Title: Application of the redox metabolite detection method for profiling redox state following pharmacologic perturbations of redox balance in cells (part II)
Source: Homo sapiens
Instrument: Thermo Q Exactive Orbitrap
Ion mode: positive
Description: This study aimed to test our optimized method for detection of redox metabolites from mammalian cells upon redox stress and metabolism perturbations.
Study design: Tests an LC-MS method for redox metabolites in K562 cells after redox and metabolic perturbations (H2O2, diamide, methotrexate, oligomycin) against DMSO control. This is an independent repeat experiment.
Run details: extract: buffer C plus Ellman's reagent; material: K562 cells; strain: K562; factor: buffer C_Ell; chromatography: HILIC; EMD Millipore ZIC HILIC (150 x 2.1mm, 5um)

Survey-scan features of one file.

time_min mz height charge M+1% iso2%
6.92 142.086 5.4e4 - - -
6.92 213.094 5.2e4 - - -
6.92 141.138 5.0e4 - - -
6.92 152.128 4.7e4 - - -
6.96 129.138 8.6e5 - - -
6.96 244.094 4.6e5 - - -
6.96 194.117 2.7e5 - - -
6.96 118.091 2.1e5 - - -
6.96 208.169 1.4e5 - - -
6.96 238.086 1.2e5 - - -
6.96 155.081 1.2e5 - - -
6.96 358.233 1.1e5 - - -
6.96 266.076 1.0e5 - - -
6.96 330.008 9.3e4 - - -
6.96 145.170 8.8e4 - - -
6.96 539.329 7.3e4 - - -
6.96 74.060 7.2e4 - - -
6.96 222.108 7.0e4 - - -
6.96 747.607 6.6e4 - - -
6.96 444.331 6.6e4 - - -
6.96 150.112 6.5e4 - - -
6.96 399.346 6.3e4 - - -
6.96 144.138 6.2e4 - - -
6.96 611.182 6.0e4 - - -
6.96 131.118 5.7e4 - - -
6.96 744.588 5.7e4 - - -
6.96 216.097 5.6e4 - - -
6.96 144.987 5.5e4 - - -
6.96 248.016 5.0e4 - - -
6.96 191.111 4.9e4 - - -
6.99 153.040 1.6e5 - - -
6.99 175.022 1.6e5 - - -
6.99 89.107 1.3e5 - - -
6.99 217.082 1.3e5 - - -
6.99 403.229 1.1e5 - - -
6.99 173.092 8.9e4 - - -
6.99 169.133 7.4e4 - - -
6.99 209.068 6.4e4 - - -
6.99 226.025 6.0e4 - - -
6.99 212.105 5.7e4 - - -
6.99 233.046 5.5e4 - - -
7.03 127.050 6.0e5 - - -
7.03 120.065 4.9e5 - - -
7.03 175.071 2.3e5 - - -
7.03 237.108 1.2e5 - - -
7.03 123.040 1.0e5 - - -
7.03 277.136 8.9e4 - - -
7.03 170.086 7.9e4 - - -
7.03 173.055 7.0e4 - - -
7.03 474.378 6.1e4 - - -
7.03 261.242 6.1e4 - - -
7.03 200.184 4.9e4 - - -
7.07 174.998 3.5e5 - - -
7.07 170.117 2.7e5 - - -
7.07 158.045 1.5e5 - - -
7.07 197.053 1.2e5 - - -
7.07 125.071 1.0e5 - - -
7.07 128.953 9.1e4 - - -
7.07 210.061 9.0e4 - - -
7.07 146.117 7.2e4 - - -
7.07 298.096 6.8e4 - - -
7.07 147.091 6.5e4 - - -
7.07 684.200 5.6e4 - - -
7.07 230.175 5.1e4 - - -
7.10 217.118 6.8e5 - - -
7.10 310.175 5.3e5 - - -
7.10 112.112 2.7e5 - - -
7.10 451.006 1.5e5 - - -
7.10 251.000 1.4e5 - - -
7.10 176.092 1.0e5 - - -
7.10 315.092 9.2e4 - - -
7.10 234.097 9.0e4 - - -
7.10 438.378 7.3e4 - - -
7.14 420.331 5.1e5 - - -
7.14 177.127 2.4e5 - - -
7.14 448.085 1.4e5 - - -
7.14 257.124 1.4e5 - - -
7.14 328.011 9.8e4 - - -
7.14 188.176 9.3e4 - - -
7.14 215.223 9.0e4 - - -
7.14 360.362 8.9e4 - - -
7.14 215.139 8.7e4 - - -
7.14 391.127 8.5e4 - - -
7.18 199.180 4.5e5 - - -
7.18 117.077 4.1e5 - - -
7.18 213.059 4.0e5 - - -
7.18 352.061 3.4e5 - - -
7.18 116.060 3.4e5 - - -
7.18 354.201 3.3e5 - - -
7.18 245.149 3.2e5 - - -
7.18 297.079 2.7e5 - - -
7.18 270.144 2.6e5 - - -
7.18 253.115 2.3e5 - - -
7.18 236.998 2.3e5 - - -
7.18 154.026 2.2e5 - - -
7.18 182.092 1.7e5 - - -
7.18 378.996 1.5e5 - - -
7.18 143.081 1.4e5 - - -
7.18 418.960 1.2e5 - - -
7.18 457.111 1.1e5 - - -
7.21 327.158 9.6e5 - - -
7.21 228.086 8.5e5 - - -
7.21 368.166 8.3e5 1 23 -
7.21 384.143 7.5e5 - - -
7.21 116.063 7.0e5 - - -
7.21 116.084 6.2e5 - - -
7.21 786.162 5.6e5 - - -
7.21 116.056 4.8e5 - - -
7.21 310.106 3.7e5 - - -
7.21 192.576 3.6e5 - - -
7.21 121.081 3.1e5 - - -
7.21 154.044 2.9e5 - - -
7.21 234.982 2.3e5 - - -
7.21 406.125 2.3e5 - - -
7.21 467.124 1.6e5 - - -
7.21 390.148 1.5e5 - - -
7.21 158.096 1.4e5 - - -
7.21 374.043 1.4e5 - - -
7.21 359.028 9.8e4 - - -
7.21 183.160 9.4e4 - - -
7.21 71.073 8.3e4 - - -
7.25 231.133 8.9e5 - - -
7.25 71.068 6.3e5 - - -
7.25 162.998 3.1e5 - - -
7.25 75.076 3.0e5 - - -
7.25 269.080 2.1e5 - - -
7.25 220.093 1.5e5 - - -
7.25 237.196 1.5e5 - - -
7.25 225.084 1.3e5 - - -
7.28 116.103 9.5e5 - - -
7.28 116.036 8.6e5 - - -
7.28 152.047 8.2e5 - - -
7.28 158.092 8.2e5 - - -
7.28 116.077 8.1e5 - - -
7.28 192.074 7.0e5 1 22 -
7.28 160.097 5.7e5 - - -
7.28 116.057 5.0e5 - - -
7.28 193.094 3.2e5 - - -
7.28 115.900 3.2e5 - - -
7.28 116.080 2.9e5 - - -
7.28 116.081 2.7e5 - - -
7.28 597.110 2.5e5 - - -
7.28 116.242 2.3e5 - - -
7.28 787.164 2.3e5 - - -
7.28 420.318 2.1e5 - - -
7.28 448.990 1.7e5 - - -
7.28 808.143 1.4e5 - - -
7.28 610.181 1.4e5 - - -
7.28 125.071 1.3e5 - - -
7.28 90.091 8.8e4 - - -
7.28 195.101 8.7e4 - - -
7.28 230.095 8.2e4 - - -
7.32 211.105 9.2e5 - - -
7.32 575.129 8.2e5 1 29 19
7.32 144.102 2.4e5 - - -
7.32 239.148 2.3e5 - - -
7.32 536.165 2.2e5 - - -
7.32 409.268 2.2e5 - - -
7.32 450.154 2.1e5 - - -
7.32 782.563 2.0e5 - - -
7.32 116.059 2.0e5 - - -
7.32 352.972 1.9e5 - - -
7.32 732.551 1.5e5 - - -
7.32 532.383 1.3e5 - - -
7.32 273.107 1.3e5 - - -
7.32 157.097 1.2e5 - - -
7.32 255.008 9.8e4 - - -
7.36 455.179 7.9e5 - - -
7.36 371.150 2.3e5 - - -
7.36 372.958 2.2e5 - - -
7.36 394.940 1.6e5 - - -
7.36 378.138 1.4e5 - - -
7.36 214.099 1.3e5 - - -
7.36 162.076 1.1e5 - - -
7.36 446.069 1.0e5 - - -
7.36 451.302 1.0e5 - - -
7.36 300.201 7.0e4 - - -
7.39 171.090 2.6e5 - - -
7.39 175.119 2.6e5 - - -
7.39 126.102 2.5e5 - - -
7.39 172.120 2.2e5 - - -
7.39 220.037 2.2e5 - - -
7.39 146.980 1.7e5 - - -
7.39 123.040 1.6e5 - - -
7.39 301.031 1.5e5 - - -
7.39 113.107 1.4e5 - - -
7.39 462.145 1.2e5 - - -
7.39 248.076 1.1e5 - - -
7.39 184.073 1.0e5 - - -
7.39 96.068 7.8e4 - - -
7.39 758.566 7.8e4 - - -
7.39 375.041 7.0e4 - - -
7.39 172.169 6.9e4 - - -
7.43 188.101 9.3e5 - - -
7.43 174.085 7.4e5 - - -
7.43 263.076 6.2e5 - - -
7.43 285.057 6.0e5 - - -
7.43 219.097 3.9e5 - - -
7.43 121.065 3.4e5 - - -
7.43 175.058 2.9e5 - - -
